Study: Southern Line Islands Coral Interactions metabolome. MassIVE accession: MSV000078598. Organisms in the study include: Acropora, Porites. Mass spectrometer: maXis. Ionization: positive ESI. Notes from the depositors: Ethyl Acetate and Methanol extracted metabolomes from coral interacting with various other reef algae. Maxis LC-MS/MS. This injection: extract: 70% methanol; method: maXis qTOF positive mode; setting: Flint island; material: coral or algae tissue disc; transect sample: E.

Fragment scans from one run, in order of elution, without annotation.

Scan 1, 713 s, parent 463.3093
>25%: [61.894 / 163.081 / 174.996 / 179.079 / 203.105 / 267.113 / 270.316 / 361.163 / 371.252 / 372.200 / 375.183 / 383.282 / 389.306 / 393.251 / 403.164 / 445.372 / 460.305 / 461.211 / 461.281 / 461.324 / 461.338 / 461.352]

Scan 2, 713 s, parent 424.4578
>25%: [111.117 / 138.070 / 151.075 / 172.170 / 173.173 / 183.064 / 195.104 / 251.080 / 272.093 / 293.155 / 311.171 / 319.196 / 336.193 / 360.007 / 361.193 / 363.190 / 365.263 / 367.233 / 421.193 / 421.321 / 422.216 / 424.452]

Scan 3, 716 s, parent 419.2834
>25%: [121.070 / 123.049 / 140.079 / 149.098 / 163.148 / 177.130 / 203.097 / 220.112 / 237.084 / 263.130 / 263.163 / 291.118 / 313.212 / 317.208 / 319.221 / 361.274 / 362.288 / 365.200 / 371.254 / 373.306 / 417.237 / 417.289]

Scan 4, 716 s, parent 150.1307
>25%: [106.065 / 119.074 / 120.080 / 121.080 / 122.084 / 132.082 / 133.077 / 134.092 / 135.107 / 136.112 / 136.118]
5-25%: [95.087 / 137.027 / 150.133]

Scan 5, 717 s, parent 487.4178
>25%: [150.931 / 207.135 / 216.927 / 226.955 / 230.931 / 251.131 / 267.131 / 285.092 / 291.159 / 331.303 / 348.170 / 375.325 / 384.301 / 402.219 / 403.321 / 417.174 / 419.268 / 427.397 / 485.192 / 485.375 / 485.401 / 485.503]

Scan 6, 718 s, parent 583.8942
>25%: [117.082 / 226.951 / 232.130 / 242.926 / 243.967 / 261.142 / 282.319 / 311.935 / 329.144 / 353.205 / 362.933 / 383.166 / 479.326 / 540.403 / 544.532 / 550.254 / 563.630 / 565.371 / 580.642 / 581.272 / 581.350 / 582.370]

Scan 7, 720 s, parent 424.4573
>25%: [172.170 / 200.201]
5-25%: [98.100 / 107.089 / 110.880 / 112.087 / 123.115 / 138.070 / 147.112 / 150.975 / 167.070 / 178.169 / 191.108 / 205.079 / 228.228 / 235.129 / 235.175 / 291.234 / 293.144 / 309.128 / 357.214 / 387.213]

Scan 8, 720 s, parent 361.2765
>25%: [90.981 / 132.989 / 157.026 / 158.966 / 161.143 / 178.991 / 179.143 / 180.101 / 191.064 / 220.100 / 226.953 / 227.952 / 255.153 / 280.130 / 301.177 / 303.159 / 304.204 / 305.138 / 313.208 / 339.929 / 359.206 / 361.274]

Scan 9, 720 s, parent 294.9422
>25%: [56.980 / 149.134 / 158.964 / 160.130 / 179.063 / 226.955 / 275.158 / 293.124 / 293.210]
5-25%: [104.935 / 165.090 / 173.137 / 181.045 / 195.113 / 205.158 / 225.115 / 233.156 / 236.168 / 251.137 / 265.022 / 283.072 / 293.169]

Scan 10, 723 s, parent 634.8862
>25%: [158.963 / 226.951]
5-25%: [145.002 / 157.977 / 173.118 / 178.010 / 211.061 / 215.067 / 227.959 / 281.126 / 323.151 / 362.929 / 382.410 / 393.255 / 478.388 / 522.594 / 565.317 / 568.307 / 631.479 / 632.480 / 633.298 / 633.344]

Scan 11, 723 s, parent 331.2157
>25%: [96.046 / 101.063 / 109.071 / 126.065 / 145.067 / 149.022 / 157.126 / 169.062 / 181.125 / 189.044 / 195.099 / 203.102 / 232.132 / 243.131 / 252.764 / 259.186 / 263.139 / 274.947 / 295.152 / 298.148 / 329.164 / 329.197]

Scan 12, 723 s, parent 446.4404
>25%: [106.949 / 121.061 / 122.066 / 123.043 / 158.967 / 191.185 / 227.963 / 305.206 / 319.187 / 319.223 / 345.201 / 359.029 / 359.297 / 375.178 / 377.154 / 386.284 / 387.243 / 387.368 / 389.300 / 399.229 / 403.208 / 444.307]

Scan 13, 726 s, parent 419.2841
>25%: [108.055 / 123.046 / 149.093 / 158.965 / 172.151 / 177.095 / 204.111 / 219.063 / 225.139 / 248.172 / 285.108 / 291.115 / 291.203 / 329.198 / 352.300 / 359.241 / 359.283 / 362.250 / 363.129 / 401.295 / 417.242 / 417.366]

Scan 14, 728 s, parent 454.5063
>25%: [452.483]
5-25%: [123.117 / 144.983 / 171.007 / 183.213 / 209.083 / 221.137 / 226.250 / 229.246 / 231.215 / 244.866 / 254.281 / 256.263 / 261.110 / 284.297 / 293.177 / 385.279 / 390.294 / 393.276 / 421.745 / 436.490 / 437.495]

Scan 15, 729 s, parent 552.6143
>25%: [226.949 / 254.284 / 256.266 / 268.296 / 282.315 / 283.325 / 464.521 / 483.332 / 492.551 / 493.548 / 549.350]
5-25%: [179.154 / 195.105 / 226.260 / 255.080 / 257.270 / 266.983 / 311.155 / 339.145 / 347.282 / 445.357 / 549.488]

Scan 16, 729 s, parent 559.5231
>25%: [111.113 / 158.967 / 165.096 / 209.117 / 216.922 / 219.062 / 226.954 / 235.099 / 239.172 / 278.181 / 290.240 / 303.174 / 309.209 / 431.401 / 445.373 / 461.302 / 502.324 / 527.829 / 545.372 / 557.419 / 557.430 / 557.481]

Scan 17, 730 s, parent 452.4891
>25%: [452.483]
5-25%: [228.230 / 256.267]
<5%: [157.176 / 176.143 / 190.986 / 193.112 / 215.220 / 220.159 / 254.284 / 258.283 / 267.117 / 326.356 / 337.103 / 349.266 / 363.259 / 407.248 / 411.246 / 413.761 / 422.433 / 436.498 / 450.279]

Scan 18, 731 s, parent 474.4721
>25%: [109.064 / 116.054 / 135.001 / 155.146 / 158.967 / 172.116 / 173.118 / 259.097 / 270.006 / 292.202 / 292.226 / 337.205 / 387.324 / 406.300 / 415.343 / 417.281 / 419.217 / 429.304 / 458.254 / 472.346 / 472.491 / 474.472]

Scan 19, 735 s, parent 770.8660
>25%: [226.952 / 362.928 / 430.915 / 768.708]
5-25%: [158.963 / 261.200 / 294.937 / 311.217 / 319.226 / 323.180 / 343.232 / 365.199 / 367.088 / 377.185 / 487.328 / 501.431 / 556.902 / 643.527 / 706.413 / 767.649 / 768.612 / 768.674]

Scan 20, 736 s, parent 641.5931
>25%: [135.056 / 147.955 / 179.076 / 197.081 / 282.322 / 283.267 / 289.223 / 359.131 / 363.311 / 367.168 / 367.279 / 427.248 / 441.048 / 454.300 / 474.466 / 497.823 / 593.247 / 638.399 / 638.609 / 639.394 / 639.483 / 639.565]

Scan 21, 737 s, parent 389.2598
>25%: [81.022 / 166.161 / 178.986 / 182.981 / 191.072 / 193.081 / 215.108 / 233.073 / 251.121 / 261.142 / 279.114 / 289.138 / 303.239 / 312.937 / 331.141 / 331.182 / 333.193 / 333.222 / 342.186 / 375.220 / 387.220 / 387.244]

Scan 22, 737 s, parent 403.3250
>25%: [126.002 / 136.089 / 149.064 / 163.079 / 184.976 / 191.070 / 198.996 / 200.890 / 233.083 / 235.135 / 267.113 / 277.136 / 283.263 / 308.195 / 308.240 / 335.139 / 345.237 / 347.256 / 359.210 / 401.233 / 401.265 / 401.295]

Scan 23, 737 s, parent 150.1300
>25%: [117.039 / 118.079 / 120.081 / 122.077 / 131.072 / 132.078 / 133.076 / 134.096 / 135.103]
5-25%: [106.063 / 119.063]

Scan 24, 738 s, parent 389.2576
>25%: [389.253]
5-25%: [111.084 / 115.933 / 162.094 / 182.056 / 213.119 / 233.016 / 249.145 / 261.139 / 263.125 / 273.165 / 293.146 / 319.146 / 321.144 / 326.049 / 328.126 / 329.257 / 330.152 / 331.234 / 333.367 / 352.655 / 387.235]

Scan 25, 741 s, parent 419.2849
>25%: [121.065 / 123.042 / 158.960 / 189.136 / 193.087 / 195.102 / 196.102 / 200.099 / 217.087 / 285.065 / 291.224 / 293.142 / 293.213 / 303.081 / 333.063 / 335.198 / 349.198 / 355.220 / 361.200 / 361.240 / 401.262 / 417.251]

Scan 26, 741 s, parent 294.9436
>25%: [90.976 / 119.059 / 152.073 / 158.965 / 160.132 / 162.128 / 180.061 / 183.070 / 195.066 / 216.038 / 225.074 / 226.954 / 227.991 / 231.046 / 235.128 / 237.111 / 237.139 / 275.166 / 293.172 / 293.201]
5-25%: [97.066 / 220.103]

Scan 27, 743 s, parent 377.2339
>25%: [107.084 / 107.974 / 126.112 / 127.115 / 131.157 / 139.886 / 170.091 / 179.133 / 193.086 / 207.136 / 233.150 / 277.146 / 279.104 / 289.182 / 293.204 / 317.192 / 323.141 / 331.237 / 375.151 / 375.239 / 375.329 / 377.233]

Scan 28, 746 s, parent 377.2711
>25%: [107.968 / 111.082 / 120.078 / 165.093 / 191.065 / 204.117 / 208.114 / 223.101 / 235.099 / 242.927 / 249.145 / 261.151 / 263.166 / 273.135 / 275.162 / 279.155 / 288.260 / 291.180 / 317.130 / 317.212 / 374.096 / 375.246]

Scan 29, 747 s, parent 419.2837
>25%: [150.064 / 163.109 / 177.093 / 184.108 / 193.081 / 205.093 / 211.079 / 265.146 / 291.220 / 329.200 / 332.296 / 333.200 / 350.196 / 351.188 / 355.253 / 359.207 / 373.077 / 401.356 / 417.222 / 417.292 / 417.344 / 417.367]

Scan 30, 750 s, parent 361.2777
>25%: [122.978 / 123.038 / 123.086 / 158.964 / 160.114 / 171.074 / 179.138 / 179.157 / 180.988 / 226.953 / 227.028 / 235.096 / 243.141 / 247.170 / 255.112 / 275.162 / 281.144 / 330.142 / 358.363 / 359.223 / 359.237 / 361.273]

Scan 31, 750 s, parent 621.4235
>25%: [226.951 / 621.422]
5-25%: [117.093 / 141.089 / 169.156 / 179.109 / 216.924 / 338.241 / 340.073 / 380.188 / 389.296 / 393.288 / 408.257 / 442.057 / 457.783 / 473.211 / 508.521 / 531.435 / 585.932 / 618.636 / 619.382 / 619.504]

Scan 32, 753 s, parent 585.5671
>25%: [154.003 / 158.964 / 174.936 / 180.147 / 213.105 / 223.137 / 226.955 / 242.928 / 251.132 / 277.180 / 288.040 / 291.188 / 315.195 / 379.168 / 387.284 / 443.259 / 518.394 / 583.409 / 583.475 / 583.536 / 583.902 / 584.041]

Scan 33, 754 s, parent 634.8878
>25%: [226.952 / 362.926]
5-25%: [158.967 / 205.162 / 215.137 / 217.084 / 227.956 / 247.129 / 284.165 / 294.941 / 307.092 / 430.915 / 466.296 / 559.334 / 565.340 / 571.373 / 604.446 / 619.549 / 631.531 / 632.429 / 632.476 / 633.372]

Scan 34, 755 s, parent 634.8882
>25%: [226.952]
5-25%: [124.084 / 158.962 / 227.955 / 253.144 / 284.296 / 303.163 / 312.997 / 362.924 / 378.184 / 427.149 / 477.432 / 631.561 / 632.443 / 633.340]
<5%: [90.978 / 215.056 / 216.073 / 241.038 / 294.176 / 348.258 / 499.237]

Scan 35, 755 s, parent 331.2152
>25%: [99.080 / 109.098 / 135.004 / 142.157 / 151.862 / 152.154 / 161.138 / 197.881 / 221.863 / 227.138 / 236.131 / 240.275 / 270.153 / 281.175 / 285.199 / 288.202 / 289.095 / 289.183 / 329.155 / 329.191]
5-25%: [187.129 / 280.856]

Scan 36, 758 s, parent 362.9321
>25%: [158.964 / 361.162 / 361.231 / 361.271]
5-25%: [149.093 / 153.055 / 158.995 / 193.086 / 226.950 / 244.869 / 251.124 / 263.085 / 291.157 / 293.173 / 295.105 / 301.141 / 303.184 / 306.217 / 307.145 / 320.157 / 345.212 / 355.730]

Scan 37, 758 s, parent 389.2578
>25%: [389.252]
5-25%: [99.086 / 123.082 / 127.113 / 136.078 / 149.023 / 183.968 / 188.990 / 189.168 / 233.074 / 233.116 / 262.105 / 297.335 / 332.191 / 341.202 / 342.220 / 357.256 / 373.238 / 374.196 / 374.254 / 387.235 / 387.286]

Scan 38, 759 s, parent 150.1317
>25%: [105.045 / 107.076 / 108.069 / 109.094 / 119.065 / 120.082 / 133.076 / 134.093 / 135.103 / 150.128]
5-25%: [108.094 / 121.072 / 132.079]

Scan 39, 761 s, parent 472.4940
>25%: [116.052 / 172.116 / 472.488]
5-25%: [65.017 / 111.117 / 118.050 / 128.143 / 129.995 / 134.042 / 193.085 / 247.057 / 263.160 / 270.975 / 282.182 / 334.273 / 378.196 / 413.343 / 415.256 / 416.363 / 440.518 / 469.136 / 470.365]

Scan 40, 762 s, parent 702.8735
>25%: [226.952]
5-25%: [158.962 / 210.082 / 221.081 / 294.942 / 317.123 / 362.923 / 367.031 / 375.271 / 385.174 / 392.174 / 430.912 / 493.313 / 547.408 / 585.358 / 628.594 / 699.391 / 699.479 / 699.533 / 699.614 / 700.424 / 700.629]

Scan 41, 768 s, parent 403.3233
>25%: [132.982 / 135.005 / 153.096 / 158.963 / 195.099 / 197.140 / 219.062 / 219.141 / 227.022 / 255.154 / 259.133 / 265.110 / 299.192 / 301.064 / 304.168 / 340.249 / 341.190 / 345.186 / 345.249 / 347.260 / 401.245 / 401.299]

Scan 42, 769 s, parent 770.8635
>25%: [226.952 / 294.938 / 362.928 / 430.916]
5-25%: [115.080 / 121.065 / 158.964 / 261.133 / 263.125 / 263.148 / 293.924 / 307.158 / 379.211 / 415.272 / 430.984 / 486.372 / 498.904 / 514.346 / 757.146 / 767.704 / 768.658 / 768.746]

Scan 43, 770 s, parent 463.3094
>25%: [69.080 / 161.141 / 194.083 / 197.081 / 221.081 / 221.118 / 221.152 / 226.950 / 227.145 / 237.109 / 261.152 / 307.187 / 335.155 / 349.307 / 350.294 / 358.273 / 378.270 / 378.432 / 387.296 / 403.321 / 461.278 / 461.357]

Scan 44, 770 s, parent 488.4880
>25%: [60.910 / 121.063 / 123.038 / 125.096 / 158.971 / 175.157 / 192.114 / 196.995 / 226.950 / 231.097 / 268.296 / 319.183 / 332.206 / 375.225 / 400.325 / 427.238 / 429.293 / 431.226 / 473.393 / 486.293 / 486.410 / 486.510]

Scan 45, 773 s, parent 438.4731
>25%: [438.467]
5-25%: [123.044 / 134.998 / 137.059 / 149.132 / 181.080 / 205.085 / 251.122 / 253.097 / 263.134 / 279.195 / 301.164 / 309.140 / 313.078 / 323.217 / 371.156 / 373.160 / 379.210 / 401.166 / 419.219 / 435.278 / 436.257]

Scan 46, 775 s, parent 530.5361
>25%: [137.055 / 158.962 / 164.082 / 173.082 / 191.935 / 234.242 / 251.127 / 291.170 / 317.212 / 349.121 / 373.704 / 407.200 / 444.354 / 459.389 / 488.471 / 500.288 / 527.403 / 527.436 / 528.324 / 528.397 / 528.441 / 528.547]

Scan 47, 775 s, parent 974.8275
>25%: [430.909 / 466.499 / 467.502 / 508.543 / 509.551 / 566.896 / 634.869]
5-25%: [183.186 / 226.955 / 313.163 / 337.169 / 362.929 / 373.323 / 415.304 / 463.412 / 465.505 / 468.519 / 469.517 / 479.226 / 504.101 / 522.585 / 887.948]

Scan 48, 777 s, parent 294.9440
>25%: [158.965 / 226.953 / 275.162 / 293.129 / 293.171]
5-25%: [111.004 / 121.103 / 123.042 / 160.966 / 178.122 / 181.090 / 195.061 / 202.120 / 205.079 / 231.061 / 235.131 / 237.102 / 247.170 / 249.192 / 253.088 / 279.088 / 292.159]

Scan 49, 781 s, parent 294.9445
>25%: [121.061 / 123.039 / 158.962 / 160.132 / 160.969 / 161.137 / 205.127 / 226.956 / 231.169 / 278.154 / 292.199 / 293.142 / 293.178]
5-25%: [152.068 / 158.879 / 159.985 / 170.006 / 181.090 / 191.100 / 235.132 / 237.145 / 293.237]

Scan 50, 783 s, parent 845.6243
>25%: [147.095 / 185.130 / 225.115 / 226.952 / 233.156 / 267.191 / 279.092 / 337.110 / 341.157 / 348.148 / 349.148 / 366.147 / 430.899 / 437.191 / 498.899 / 522.594 / 634.848 / 729.392 / 777.026 / 845.613]
5-25%: [109.027 / 554.862]

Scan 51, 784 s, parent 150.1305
>25%: [106.066 / 133.072 / 134.099 / 135.102 / 136.111]
5-25%: [107.072 / 118.053 / 119.059 / 120.082 / 121.074 / 122.064 / 132.066]

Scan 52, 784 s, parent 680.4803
>25%: [126.148 / 158.123 / 184.980 / 218.914 / 226.950 / 270.982 / 317.176 / 319.207 / 341.035 / 341.224 / 362.924 / 375.322 / 405.126 / 407.256 / 411.100 / 431.009 / 480.983 / 551.320 / 607.393 / 608.374 / 677.455 / 678.445]

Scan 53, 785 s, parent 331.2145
>25%: [91.054 / 122.099 / 147.100 / 153.093 / 177.085 / 193.086 / 233.092 / 269.134 / 286.316 / 289.156]
5-25%: [329.191]

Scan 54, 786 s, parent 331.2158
>25%: [103.956 / 107.086 / 123.082 / 124.046 / 177.108 / 187.153 / 194.996 / 233.116 / 240.263 / 245.075 / 249.129 / 270.209 / 273.138 / 273.181 / 289.115 / 293.169 / 302.038 / 313.176 / 313.938 / 316.171]
5-25%: [244.287 / 329.190]

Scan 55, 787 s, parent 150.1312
>25%: [134.094 / 135.104]
5-25%: [105.071 / 106.064 / 107.076 / 108.082 / 120.080 / 121.078 / 132.083 / 133.077 / 136.099]

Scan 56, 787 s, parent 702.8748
>25%: [226.953 / 362.927]
5-25%: [158.967 / 294.934 / 363.926 / 430.914 / 431.921 / 566.896 / 699.617 / 700.534]
<5%: [123.115 / 124.078 / 156.135 / 160.112 / 430.340 / 452.242 / 498.953 / 547.866 / 565.120 / 635.426 / 700.481 / 700.621]

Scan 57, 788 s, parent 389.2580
>25%: [119.116 / 123.113 / 134.031 / 149.021 / 192.145 / 222.112 / 253.110 / 273.172 / 274.163 / 277.137 / 277.173 / 297.167 / 301.212 / 304.045 / 325.166 / 329.169 / 331.224 / 347.212 / 354.167 / 359.200 / 387.209 / 387.237]

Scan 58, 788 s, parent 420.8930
>25%: [158.964 / 216.921 / 419.277]
5-25%: [123.080 / 148.936 / 179.064 / 192.147 / 193.087 / 218.925 / 226.953 / 257.074 / 279.185 / 331.300 / 350.189 / 384.211 / 401.309 / 418.260 / 418.367 / 418.749 / 419.128 / 419.225 / 419.347]

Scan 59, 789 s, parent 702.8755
>25%: [226.953 / 362.928]
5-25%: [158.966 / 227.956 / 294.938 / 363.933 / 430.917 / 700.602]
<5%: [148.933 / 183.847 / 228.962 / 266.870 / 362.973 / 365.050 / 431.917 / 522.603 / 566.948 / 600.665 / 606.798 / 699.631 / 699.665 / 700.563]

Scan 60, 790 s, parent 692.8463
>25%: [115.073 / 226.951 / 294.941 / 352.900 / 356.689 / 362.929 / 420.885 / 421.882 / 422.884 / 430.908 / 488.871 / 490.859 / 498.911 / 538.566 / 559.076 / 562.866 / 611.902 / 690.775]
5-25%: [218.916 / 354.899 / 507.293 / 556.871]

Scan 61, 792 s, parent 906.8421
>25%: [226.953 / 362.931 / 430.913 / 498.899 / 566.884 / 634.879]
5-25%: [135.000 / 158.966 / 208.088 / 228.951 / 242.936 / 294.935 / 296.255 / 310.909 / 363.930 / 654.255 / 703.079 / 704.146 / 710.376 / 770.841 / 773.857 / 838.842]

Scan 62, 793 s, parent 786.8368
>25%: [150.987 / 158.965 / 226.953 / 227.949 / 242.925 / 273.948 / 288.924 / 299.126 / 362.931 / 409.161 / 434.851 / 442.848 / 446.888 / 448.482 / 474.323 / 504.841 / 519.263 / 522.625 / 555.781 / 573.425 / 719.631 / 782.407]

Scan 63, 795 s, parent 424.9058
>25%: [111.086 / 140.919 / 179.114 / 186.920 / 201.001 / 209.074 / 213.021 / 214.918 / 220.935 / 223.140 / 227.063 / 232.928 / 250.936 / 251.864 / 269.921 / 293.102 / 295.160 / 309.125 / 335.114 / 348.095 / 351.143 / 354.891]
